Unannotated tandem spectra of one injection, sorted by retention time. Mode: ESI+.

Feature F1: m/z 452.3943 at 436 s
MZ | abundance
--- | ---
81.059 | 69
89.058 | 260
97.100 | 74
113.127 | 91
123.115 | 127
125.044 | 74
133.083 | 251
149.062 | 117
190.128 | 69
197.225 | 74
199.152 | 69
239.149 | 117
273.218 | 72
285.279 | 88
295.196 | 72
337.235 | 72
389.339 | 72
413.380 | 146
414.394 | 79
417.329 | 378
418.335 | 69
435.370 | 999
436.377 | 294
437.352 | 96
449.323 | 115
450.302 | 74
450.324 | 72
452.390 | 203

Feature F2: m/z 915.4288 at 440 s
MZ | abundance
--- | ---
179.066 | 25
259.032 | 70
315.094 | 102
316.100 | 35
499.241 | 50
527.239 | 44
545.249 | 34
601.311 | 999
602.314 | 329
603.316 | 87

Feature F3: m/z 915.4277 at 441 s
MZ | abundance
--- | ---
179.066 | 47
259.034 | 45
315.098 | 100
499.245 | 36
527.238 | 33
545.242 | 30
601.311 | 999
602.315 | 300
603.320 | 57

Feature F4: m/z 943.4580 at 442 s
MZ | abundance
--- | ---
179.070 | 42
259.033 | 45
315.099 | 107
471.178 | 24
499.249 | 24
527.242 | 32
545.249 | 40
601.217 | 22
601.312 | 999
602.316 | 346
603.317 | 55

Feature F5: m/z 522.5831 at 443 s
MZ | abundance
--- | ---
81.031 | 221
87.041 | 229
102.062 | 213
109.099 | 344
137.130 | 213
147.109 | 278
153.148 | 213
159.084 | 213
179.064 | 213
193.123 | 229
207.083 | 205
209.115 | 303
210.124 | 262
211.135 | 278
229.142 | 278
268.118 | 254
277.213 | 221
281.058 | 327
299.252 | 614
340.245 | 270
351.224 | 246
399.274 | 205
421.310 | 311
480.273 | 385
487.342 | 295
519.370 | 860
520.333 | 516
520.368 | 999

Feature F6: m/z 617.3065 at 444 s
MZ | abundance
--- | ---
107.082 | 81
128.118 | 84
149.067 | 79
171.106 | 89
205.096 | 74
249.108 | 71
266.172 | 89
269.138 | 155
291.221 | 76
299.219 | 97
315.095 | 117
317.176 | 165
318.157 | 81
375.062 | 76
375.824 | 86
389.175 | 76
409.337 | 74
430.342 | 86
439.337 | 76
445.283 | 99
487.164 | 76
505.135 | 84
561.266 | 112
598.423 | 81
613.411 | 117
614.422 | 564
615.418 | 793
617.301 | 999

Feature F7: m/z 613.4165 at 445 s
MZ | abundance
--- | ---
109.064 | 39
117.092 | 87
151.076 | 48
153.090 | 39
184.114 | 42
198.124 | 39
256.870 | 46
267.162 | 53
283.263 | 42
293.176 | 65
295.239 | 42
296.190 | 51
298.164 | 57
302.207 | 54
303.208 | 41
315.090 | 39
317.169 | 142
318.166 | 36
337.111 | 82
426.322 | 34
505.348 | 36
559.296 | 40
593.442 | 54
601.915 | 49
610.447 | 44
611.403 | 35
611.526 | 53
613.423 | 999

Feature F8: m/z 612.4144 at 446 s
MZ | abundance
--- | ---
101.067 | 39
117.089 | 43
135.126 | 53
148.124 | 40
151.074 | 54
153.163 | 52
161.131 | 52
164.153 | 45
180.992 | 88
215.146 | 102
227.092 | 43
244.170 | 39
269.137 | 52
275.029 | 84
295.228 | 50
302.224 | 59
305.147 | 38
311.280 | 46
317.168 | 111
331.203 | 42
333.118 | 43
521.268 | 45
593.411 | 42
595.318 | 84
597.434 | 43
609.471 | 81
610.464 | 42
612.414 | 999

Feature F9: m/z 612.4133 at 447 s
MZ | abundance
--- | ---
117.090 | 82
149.063 | 29
165.091 | 30
180.989 | 28
186.124 | 92
189.159 | 28
203.185 | 33
207.148 | 32
209.116 | 44
259.033 | 37
269.136 | 62
273.144 | 33
307.114 | 28
315.096 | 48
317.170 | 110
318.167 | 30
333.106 | 33
349.243 | 36
353.323 | 32
427.351 | 38
449.287 | 36
475.420 | 38
505.339 | 43
534.284 | 32
595.325 | 59
609.406 | 111
610.479 | 49
612.413 | 999

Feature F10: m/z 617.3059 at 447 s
MZ | abundance
--- | ---
118.086 | 30
179.066 | 62
202.850 | 32
259.036 | 78
269.139 | 157
271.143 | 34
275.024 | 40
315.096 | 118
315.159 | 50
317.172 | 150
318.180 | 33
321.253 | 29
333.106 | 30
351.139 | 57
365.153 | 41
387.141 | 34
389.167 | 99
510.919 | 33
515.240 | 43
543.225 | 45
561.233 | 63
597.324 | 31
613.425 | 35
613.921 | 42
614.427 | 154
615.393 | 132
615.439 | 120
617.306 | 999

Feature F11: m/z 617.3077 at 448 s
MZ | abundance
--- | ---
120.016 | 29
154.090 | 28
167.066 | 47
179.071 | 77
259.035 | 55
269.136 | 99
275.025 | 36
289.181 | 34
293.203 | 32
295.251 | 27
311.290 | 35
315.094 | 162
315.196 | 40
317.144 | 40
317.171 | 90
323.250 | 28
331.056 | 55
331.088 | 53
333.109 | 31
389.171 | 69
411.374 | 41
476.002 | 28
543.006 | 31
561.242 | 79
562.239 | 28
614.427 | 78
615.421 | 256
617.309 | 999

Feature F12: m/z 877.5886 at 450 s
MZ | abundance
--- | ---
131.087 | 31
165.091 | 51
226.169 | 33
227.105 | 37
229.191 | 32
254.827 | 32
309.145 | 31
309.292 | 45
310.282 | 84
326.244 | 32
337.106 | 49
365.139 | 155
366.152 | 32
393.228 | 30
463.347 | 39
497.311 | 31
535.412 | 45
551.314 | 33
561.305 | 33
565.326 | 36
854.358 | 31
873.616 | 115
874.543 | 56
874.593 | 87
875.572 | 76
875.626 | 69
875.988 | 31
877.585 | 999

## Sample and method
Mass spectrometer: maXis
Study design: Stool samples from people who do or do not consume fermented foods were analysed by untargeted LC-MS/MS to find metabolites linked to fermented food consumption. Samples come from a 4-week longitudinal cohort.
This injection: run type: blank
Dataset: Danone fermentation study
MassIVE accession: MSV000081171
